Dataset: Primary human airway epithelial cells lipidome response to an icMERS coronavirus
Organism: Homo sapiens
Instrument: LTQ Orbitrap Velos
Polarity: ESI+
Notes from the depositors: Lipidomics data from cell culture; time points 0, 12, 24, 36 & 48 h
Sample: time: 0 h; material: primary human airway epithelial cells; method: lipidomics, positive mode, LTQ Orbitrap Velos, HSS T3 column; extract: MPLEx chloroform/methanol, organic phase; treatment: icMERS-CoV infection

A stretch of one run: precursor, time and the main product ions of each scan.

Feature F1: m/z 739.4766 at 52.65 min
#Peak m/z | rel. int. (%)
722.4868 | 5.9
721.7112 | 4.1
647.5540 | 6.9
641.5594 | 4.1
598.5974 | 100.0
597.6659 | 11.0
184.0164 | 4.2

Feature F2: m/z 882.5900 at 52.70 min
#Peak m/z | rel. int. (%)
865.7803 | 31.0
864.7852 | 100.0
847.9247 | 54.5
838.7823 | 18.5
824.7408 | 76.5
823.7615 | 22.9
822.5325 | 43.7
806.8553 | 41.3
795.6644 | 73.0
788.6815 | 17.8
746.7601 | 19.2
728.7089 | 52.0
723.5271 | 22.5
699.8978 | 26.4
697.6060 | 61.2
667.1097 | 18.3
649.5516 | 19.0
626.5707 | 23.3
623.6674 | 31.2
621.6185 | 17.5
603.7184 | 28.2
602.3135 | 25.2
600.2625 | 25.6
598.7352 | 30.2
512.3971 | 33.1
359.9583 | 24.7
287.0798 | 17.7
184.1749 | 17.7

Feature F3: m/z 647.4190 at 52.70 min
#Peak m/z | rel. int. (%)
647.4215 | 69.3
591.3586 | 100.0
535.2960 | 64.6
479.2336 | 9.2
340.2922 | 9.5
339.2885 | 6.8

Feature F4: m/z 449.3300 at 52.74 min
#Peak m/z | rel. int. (%)
433.2151 | 100.0
431.5139 | 78.0
389.3842 | 7.6
323.3400 | 7.3
309.3287 | 14.3
308.3094 | 11.8
307.3454 | 5.2
291.2596 | 34.0
290.2671 | 23.6
289.2404 | 11.6
151.1423 | 4.8
141.1825 | 21.4
85.0872 | 11.6

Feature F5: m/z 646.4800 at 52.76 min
#Peak m/z | rel. int. (%)
628.5667 | 17.3
364.2622 | 5.3
339.3273 | 40.4
308.9073 | 4.8
308.2100 | 100.0

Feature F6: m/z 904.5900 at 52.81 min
#Peak m/z | rel. int. (%)
888.5265 | 14.7
887.7985 | 86.9
886.9403 | 100.0
885.9769 | 26.2
868.7175 | 13.8
860.6827 | 18.3
853.7361 | 17.3
828.9579 | 26.8
820.6617 | 16.9
819.6506 | 51.3
818.3251 | 29.4
817.6077 | 17.9
806.7175 | 44.8
785.6787 | 14.6
764.6943 | 18.1
754.7949 | 18.6
744.7091 | 15.1
728.7336 | 37.4
719.8877 | 13.6
659.4117 | 21.8
650.3790 | 28.2
641.4768 | 13.9
630.7891 | 16.3
627.8495 | 36.7
624.4780 | 17.0
607.5703 | 17.1
318.2814 | 14.5
301.9327 | 17.8

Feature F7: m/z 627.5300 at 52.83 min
#Peak m/z | rel. int. (%)
609.6055 | 5.2
446.2130 | 4.2
372.1193 | 5.5
343.3456 | 16.5
341.3694 | 100.0
339.3431 | 16.6
325.3817 | 4.2
287.2964 | 5.6
269.2225 | 13.6
267.2664 | 7.1
199.1153 | 4.2
185.1364 | 4.8
177.1432 | 4.6
171.1052 | 4.0

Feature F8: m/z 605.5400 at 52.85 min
#Peak m/z | rel. int. (%)
588.6415 | 8.6
587.5956 | 33.0
549.5979 | 15.8
547.5394 | 6.7
545.7514 | 11.6
531.6902 | 11.0
530.6630 | 14.6
343.2972 | 53.3
342.2981 | 100.0
341.3339 | 52.4
339.3890 | 6.6
322.3271 | 19.1
321.2834 | 11.1
320.3774 | 11.9
319.3743 | 11.5
268.2545 | 7.6
267.1996 | 14.8
266.2372 | 48.1
265.2459 | 55.9
264.2836 | 8.9
263.3026 | 5.1
248.2571 | 6.6
247.2548 | 11.2
246.2145 | 9.8
245.2743 | 4.3
163.1877 | 9.8
149.1180 | 5.6
137.1129 | 6.2

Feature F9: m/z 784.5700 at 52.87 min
#Peak m/z | rel. int. (%)
726.6508 | 5.6
724.6178 | 4.2
697.5798 | 36.2
686.6483 | 20.0
643.7003 | 5.4
599.6611 | 19.1
577.5955 | 37.6
262.0111 | 7.5
207.9489 | 40.1
186.0573 | 6.4
184.9781 | 24.2
183.9954 | 100.0

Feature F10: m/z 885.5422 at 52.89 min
#Peak m/z | rel. int. (%)
867.6495 | 4.8
643.7227 | 7.8
625.6175 | 100.0
603.6567 | 36.4
282.9761 | 79.7

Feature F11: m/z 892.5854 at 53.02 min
#Peak m/z | rel. int. (%)
875.8300 | 100.0
874.8733 | 69.6
874.0675 | 52.5
857.7644 | 57.6
850.3430 | 37.4
848.7406 | 24.2
835.6722 | 19.8
834.7252 | 89.4
829.7876 | 25.2
816.8323 | 58.5
814.7479 | 30.4
803.8602 | 21.8
798.9403 | 19.5
755.5934 | 37.7
754.7396 | 72.7
745.5366 | 42.1
711.8041 | 22.5
707.6870 | 41.5
706.7068 | 29.1
689.6349 | 26.2
633.6162 | 25.6
609.6849 | 21.5
603.6401 | 24.3
590.7068 | 19.5
587.6338 | 24.4
582.5515 | 33.5
364.2552 | 20.7
287.0648 | 21.4

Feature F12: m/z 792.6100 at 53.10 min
#Peak m/z | rel. int. (%)
733.4770 | 9.1
609.4825 | 34.7
587.5019 | 15.5
515.8306 | 4.1
185.0773 | 8.5
184.0729 | 100.0
165.0587 | 4.2
155.0101 | 5.8
146.9814 | 50.7
104.1067 | 4.7

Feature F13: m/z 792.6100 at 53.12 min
#Peak m/z | rel. int. (%)
774.7020 | 15.8
754.6614 | 20.9
749.4176 | 4.5
734.8217 | 16.4
733.6052 | 100.0
707.7205 | 8.0
651.7183 | 8.9
634.6802 | 6.2
616.5624 | 4.2
609.5762 | 15.2
607.7361 | 39.2
606.8140 | 16.8
605.6582 | 16.1
604.7014 | 6.2
522.6368 | 6.3
184.0842 | 12.3

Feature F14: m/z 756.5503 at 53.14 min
#Peak m/z | rel. int. (%)
697.5765 | 19.8
696.5983 | 45.5
695.7133 | 6.3
573.5710 | 4.1
572.5742 | 7.0
184.0854 | 100.0

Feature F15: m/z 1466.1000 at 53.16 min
#Peak m/z | rel. int. (%)
916.7874 | 5.6
915.7644 | 4.1
747.7484 | 15.1
746.7528 | 12.4
734.6974 | 23.1
733.7146 | 100.0
732.7548 | 87.5

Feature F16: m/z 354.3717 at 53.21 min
#Peak m/z | rel. int. (%)
337.2448 | 32.7
336.2079 | 5.5
270.2574 | 5.4
256.2900 | 9.1
228.2911 | 8.5
214.2152 | 6.2
200.2575 | 5.9
186.2119 | 5.1
175.0749 | 69.2
103.0700 | 100.0

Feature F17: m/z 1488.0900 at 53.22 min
#Peak m/z | rel. int. (%)
1429.2448 | 4.5
939.7898 | 5.0
915.7947 | 4.0
770.6859 | 12.3
757.4283 | 4.2
756.6740 | 100.0
755.7034 | 57.6
754.7350 | 46.8
747.7289 | 5.1
746.7161 | 16.7
732.6736 | 83.5
696.6073 | 9.6
695.7131 | 8.4
572.5906 | 7.4
571.5905 | 10.2

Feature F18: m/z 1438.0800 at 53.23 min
#Peak m/z | rel. int. (%)
1379.3564 | 5.0
915.7295 | 6.3
889.6847 | 5.9
746.7849 | 14.5
732.6987 | 100.0
720.7001 | 11.9
706.6783 | 92.5

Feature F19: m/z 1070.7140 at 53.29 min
#Peak m/z | rel. int. (%)
1052.9103 | 5.9
908.9023 | 27.5
908.3005 | 5.0
746.7061 | 23.6
584.6647 | 100.0
566.6373 | 17.3

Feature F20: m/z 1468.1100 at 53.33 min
#Peak m/z | rel. int. (%)
1408.2601 | 6.4
918.8318 | 4.6
917.7799 | 6.5
916.8223 | 4.9
749.7117 | 7.7
748.7368 | 13.4
747.7119 | 12.8
746.7384 | 5.4
736.7641 | 7.8
735.6870 | 48.8
734.7091 | 100.0
733.7430 | 89.6
732.7479 | 38.7

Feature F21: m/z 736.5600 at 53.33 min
#Peak m/z | rel. int. (%)
187.0809 | 11.1
186.0775 | 45.7
185.0767 | 42.5
184.0730 | 100.0

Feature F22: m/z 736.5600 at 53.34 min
#Peak m/z | rel. int. (%)
718.5742 | 4.8
693.6666 | 25.0
677.6486 | 9.8
624.6089 | 9.3
595.5549 | 16.5
187.1147 | 12.8
186.0442 | 54.7
185.0365 | 46.1
184.0456 | 100.0

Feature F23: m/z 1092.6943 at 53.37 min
#Peak m/z | rel. int. (%)
1092.6986 | 100.0
931.6458 | 1.3
930.6456 | 12.4
527.1570 | 0.8

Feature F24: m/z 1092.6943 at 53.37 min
#Peak m/z | rel. int. (%)
931.8207 | 50.8
930.8402 | 100.0

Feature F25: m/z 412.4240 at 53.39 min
#Peak m/z | rel. int. (%)
403.4432 | 4.2
396.3009 | 8.8
395.3980 | 72.5
394.3882 | 100.0
384.3779 | 12.5
382.7804 | 5.1
378.4525 | 7.4
377.3496 | 10.2
376.3923 | 6.9
371.3921 | 4.2
370.4182 | 11.3
369.3753 | 4.1
366.4440 | 8.5
354.3224 | 8.3
353.3301 | 4.7
352.3921 | 8.9
301.1707 | 21.2
300.3764 | 18.1
283.1646 | 4.9
272.3406 | 4.3
241.2766 | 5.4
184.0943 | 10.5
141.9682 | 5.3

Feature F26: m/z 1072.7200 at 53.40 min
#Peak m/z | rel. int. (%)
1054.9219 | 30.6
1012.6758 | 4.5
911.8704 | 4.5
910.7856 | 51.0
909.8871 | 15.9
908.8435 | 5.4
748.8007 | 33.8
747.7898 | 16.3
746.5298 | 7.6
586.6812 | 100.0
585.6612 | 88.1
584.6319 | 47.8
568.7324 | 15.2
567.7824 | 16.7
566.7646 | 11.0

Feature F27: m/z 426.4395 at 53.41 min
#Peak m/z | rel. int. (%)
409.3656 | 53.5
408.4375 | 100.0
396.2700 | 5.0
391.4137 | 7.0
370.4372 | 5.9
367.2912 | 4.6
366.2553 | 10.9

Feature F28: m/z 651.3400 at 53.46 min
#Peak m/z | rel. int. (%)
634.4285 | 100.0
633.7075 | 24.7
632.7121 | 7.2
322.0389 | 49.0
295.2956 | 95.4
277.2720 | 11.5
183.9997 | 4.9

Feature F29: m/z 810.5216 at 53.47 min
#Peak m/z | rel. int. (%)
625.5160 | 12.2
603.5341 | 25.9
262.0501 | 42.0
207.9977 | 100.0
184.0730 | 20.8
120.9660 | 17.3
110.0212 | 4.2

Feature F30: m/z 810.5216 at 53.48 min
#Peak m/z | rel. int. (%)
793.7046 | 4.8
792.7454 | 5.7
751.7384 | 8.6
723.6221 | 100.0
712.6790 | 32.1
643.7362 | 7.1
625.6606 | 69.3
603.6686 | 70.9
262.0765 | 43.9
208.0167 | 71.2
185.0066 | 4.1
184.1259 | 7.5

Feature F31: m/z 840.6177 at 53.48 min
#Peak m/z | rel. int. (%)
696.4604 | 10.7
657.3847 | 9.9
572.4716 | 40.6
550.4894 | 27.9
227.1999 | 9.4
184.0729 | 100.0
147.9855 | 4.9
146.9815 | 75.3
125.0012 | 4.2

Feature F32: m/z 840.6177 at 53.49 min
#Peak m/z | rel. int. (%)
822.7051 | 8.1
782.7314 | 11.0
781.6616 | 6.4
780.8077 | 4.2
755.6486 | 100.0
655.6675 | 32.1

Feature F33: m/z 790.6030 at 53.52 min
#Peak m/z | rel. int. (%)
742.7490 | 6.8
732.5370 | 18.0
623.3529 | 5.4
605.5426 | 42.8
521.9222 | 6.5
328.1593 | 6.7
320.3571 | 8.7
291.0255 | 8.8
288.0810 | 6.2
208.1328 | 6.8
184.1267 | 5.9
184.0730 | 100.0
130.0569 | 7.6
106.9102 | 7.5
97.9989 | 5.4
93.9666 | 6.8

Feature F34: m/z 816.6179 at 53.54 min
#Peak m/z | rel. int. (%)
799.6720 | 9.1
798.7164 | 23.7
758.6704 | 18.5
757.8331 | 6.4
756.8000 | 5.1
631.6591 | 100.0
630.7896 | 15.4
629.6113 | 10.3
184.0492 | 10.9

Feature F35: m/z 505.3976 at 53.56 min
#Peak m/z | rel. int. (%)
496.9315 | 13.9
488.4841 | 18.7
487.5835 | 100.0
473.4521 | 5.7
469.5681 | 9.9
449.4880 | 9.7
447.4607 | 8.7
446.4776 | 6.5
445.3767 | 7.7
429.4776 | 4.5
417.2054 | 6.4
375.4534 | 4.9
281.2813 | 4.7
251.2841 | 4.0

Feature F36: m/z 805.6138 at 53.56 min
#Peak m/z | rel. int. (%)
746.4753 | 12.9
622.4863 | 100.0
621.4821 | 13.0
600.5052 | 19.9
185.0767 | 4.9
184.0728 | 47.1
146.9814 | 69.7

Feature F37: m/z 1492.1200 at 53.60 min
#Peak m/z | rel. int. (%)
1433.3191 | 4.2
1432.2527 | 8.6
942.7999 | 6.5
941.7932 | 4.2
916.7733 | 6.1
915.8376 | 4.1
773.7368 | 15.3
772.6912 | 12.2
760.6932 | 26.5
759.7132 | 100.0
758.7577 | 89.4
747.7387 | 12.3
746.7465 | 11.5
734.6815 | 20.5
733.6952 | 87.8
732.7281 | 84.7

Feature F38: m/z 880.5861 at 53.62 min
#Peak m/z | rel. int. (%)
871.8352 | 8.7
863.8829 | 10.7
862.8578 | 65.6
850.2438 | 6.1
845.0494 | 7.3
837.3845 | 6.5
822.7627 | 32.2
821.5867 | 27.3
820.6626 | 100.0
806.9126 | 5.7
804.7609 | 10.6
803.7128 | 12.6
793.4940 | 21.4
779.6086 | 12.6
778.6211 | 27.9
765.8444 | 7.1
758.8510 | 7.7
735.7527 | 6.6
721.6066 | 5.9
626.2288 | 30.8
624.6212 | 16.2
622.6421 | 5.7
598.3145 | 16.5
575.6554 | 8.9
505.3462 | 12.4
504.4359 | 29.5
476.4368 | 30.1
306.0594 | 41.2

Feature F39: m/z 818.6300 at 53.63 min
#Peak m/z | rel. int. (%)
801.8495 | 22.8
800.9136 | 65.9
780.7499 | 19.1
772.9948 | 9.1
760.7732 | 62.0
759.6578 | 63.0
758.6512 | 53.5
754.9988 | 11.2
747.7063 | 13.9
742.9761 | 8.1
733.8213 | 100.0
732.6743 | 47.9
731.3356 | 12.3
701.8762 | 7.7
699.6737 | 8.7
677.5688 | 10.3
635.5741 | 16.5
633.7733 | 80.6
632.7760 | 11.7
631.6613 | 13.0
611.7601 | 9.0
522.5739 | 16.1
518.4270 | 27.2
517.1708 | 7.8
490.4863 | 9.8
489.0306 | 9.6
476.5337 | 8.1
184.1726 | 16.7

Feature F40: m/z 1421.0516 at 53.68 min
#Peak m/z | rel. int. (%)
1404.2448 | 31.2
1402.8177 | 6.7
1384.9664 | 10.3
1375.9675 | 7.1
1301.0125 | 9.6
1237.1698 | 15.1
1212.0486 | 10.1
1165.9031 | 11.7
1133.1356 | 13.1
1129.9738 | 11.8
901.7684 | 7.8
899.8702 | 43.5
898.8303 | 14.1
848.5273 | 7.0
846.9689 | 7.8
809.6320 | 8.3
801.2047 | 6.0
745.6704 | 13.5
733.7734 | 17.5
732.7554 | 37.1
730.6843 | 12.2
716.7948 | 100.0
706.4929 | 11.9
705.5682 | 14.8
701.9739 | 6.4
689.5216 | 24.0
590.6226 | 8.4
408.2151 | 10.6

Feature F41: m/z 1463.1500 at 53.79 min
#Peak m/z | rel. int. (%)
941.7332 | 92.9
772.7101 | 7.4
759.8937 | 4.5
758.7006 | 100.0
732.6397 | 25.8
719.7327 | 4.9
705.7219 | 58.0
704.9081 | 4.0

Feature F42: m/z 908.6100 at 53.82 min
#Peak m/z | rel. int. (%)
891.7377 | 76.3
890.9153 | 100.0
877.0153 | 15.7
873.6598 | 20.2
865.4860 | 16.3
858.4468 | 16.7
850.6810 | 40.1
849.0543 | 22.7
832.8511 | 19.2
797.0530 | 24.5
794.9878 | 14.1
793.4773 | 20.8
780.7896 | 17.8
767.9338 | 20.8
755.7418 | 13.2
754.8445 | 14.7
748.6853 | 19.8
736.1804 | 34.6
714.7933 | 58.3
631.6957 | 14.2
623.1551 | 21.5
608.6545 | 22.3
598.7038 | 15.6
584.7208 | 16.8
559.8024 | 14.4
532.5403 | 13.8
375.1715 | 33.8
355.0947 | 15.0

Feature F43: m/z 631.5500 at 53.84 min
#Peak m/z | rel. int. (%)
614.5686 | 21.5
613.7819 | 59.2
612.7654 | 11.6
595.7598 | 13.8
575.6646 | 22.8
573.5764 | 22.5
571.5446 | 13.2
557.6899 | 38.0
347.2861 | 56.9
346.3714 | 100.0
345.3671 | 32.2
343.3922 | 47.6
342.3412 | 87.6
341.4142 | 50.5
328.3258 | 21.6
291.3345 | 20.7
290.3456 | 17.4
289.2947 | 29.0
273.2539 | 19.4
272.3036 | 53.1
271.3413 | 26.8
269.3328 | 17.7
267.2620 | 15.0
244.2783 | 19.6
178.2171 | 17.6
177.2124 | 20.8
176.0736 | 11.7
161.1555 | 14.2

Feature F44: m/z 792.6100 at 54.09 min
#Peak m/z | rel. int. (%)
774.7455 | 14.2
733.5616 | 20.0
607.7104 | 8.0
184.0322 | 100.0

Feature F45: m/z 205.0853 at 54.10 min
#Peak m/z | rel. int. (%)
187.2364 | 86.7
177.1628 | 11.9
164.0336 | 40.0
163.0422 | 32.9
162.1706 | 13.6
149.0621 | 100.0
123.1127 | 9.1
121.1350 | 12.0
117.0254 | 5.3
108.1034 | 6.6

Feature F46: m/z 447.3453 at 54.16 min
#Peak m/z | rel. int. (%)
431.1420 | 10.5
307.2292 | 33.3
289.1257 | 100.0
148.9957 | 6.2
141.1498 | 61.9
85.0854 | 20.6

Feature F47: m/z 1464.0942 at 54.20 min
#Peak m/z | rel. int. (%)
942.7882 | 4.1
915.7469 | 6.1
759.6691 | 8.3
758.6550 | 13.3
747.6722 | 6.5
746.6578 | 14.6
733.6735 | 43.9
732.6616 | 100.0
707.7186 | 4.9
706.6877 | 10.8

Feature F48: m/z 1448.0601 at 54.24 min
#Peak m/z | rel. int. (%)
1429.5643 | 5.4
1371.8398 | 4.8
1288.0940 | 6.5
1191.8177 | 7.1
1190.7708 | 6.0
974.0087 | 7.9
916.9211 | 7.9
772.8094 | 5.3
759.9636 | 11.3
758.7299 | 100.0
757.6652 | 6.3
755.7521 | 5.6
748.7986 | 6.0
746.8223 | 17.9
734.8192 | 17.4
733.7828 | 51.1
732.7509 | 71.7
730.8088 | 13.1
729.7936 | 5.9
721.6056 | 5.7
716.8000 | 55.9
715.8324 | 36.5
714.7864 | 32.8
707.8798 | 5.5
706.8530 | 6.8
704.8395 | 12.2
690.7272 | 21.7
546.6016 | 4.9

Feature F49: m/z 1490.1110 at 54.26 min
#Peak m/z | rel. int. (%)
1431.2637 | 4.1
941.7522 | 5.8
915.7655 | 4.7
772.7509 | 12.5
758.6755 | 100.0
746.6326 | 11.8
732.6399 | 83.4

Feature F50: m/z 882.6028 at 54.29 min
#Peak m/z | rel. int. (%)
865.5281 | 12.6
864.7281 | 24.9
853.1489 | 4.4
852.2035 | 6.5
827.0673 | 4.2
824.8689 | 14.7
823.6855 | 11.7
822.6472 | 100.0
797.6425 | 7.9
796.8224 | 5.5
795.6206 | 5.1
781.8180 | 11.3
771.4575 | 4.0
763.7856 | 4.2
703.6479 | 4.8
653.5167 | 4.0
628.3745 | 13.1
626.3746 | 5.8
600.4850 | 10.1
579.6937 | 6.0
512.9995 | 5.3
504.4333 | 21.0
502.4874 | 10.2
501.3199 | 4.7
478.7862 | 8.5
476.4295 | 11.6
417.4479 | 4.0
308.1196 | 36.6

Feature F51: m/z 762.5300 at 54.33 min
#Peak m/z | rel. int. (%)
744.8046 | 5.0
719.5360 | 4.3
577.6363 | 19.5
187.0877 | 4.9
186.0909 | 22.7
185.1040 | 25.1
184.0814 | 100.0
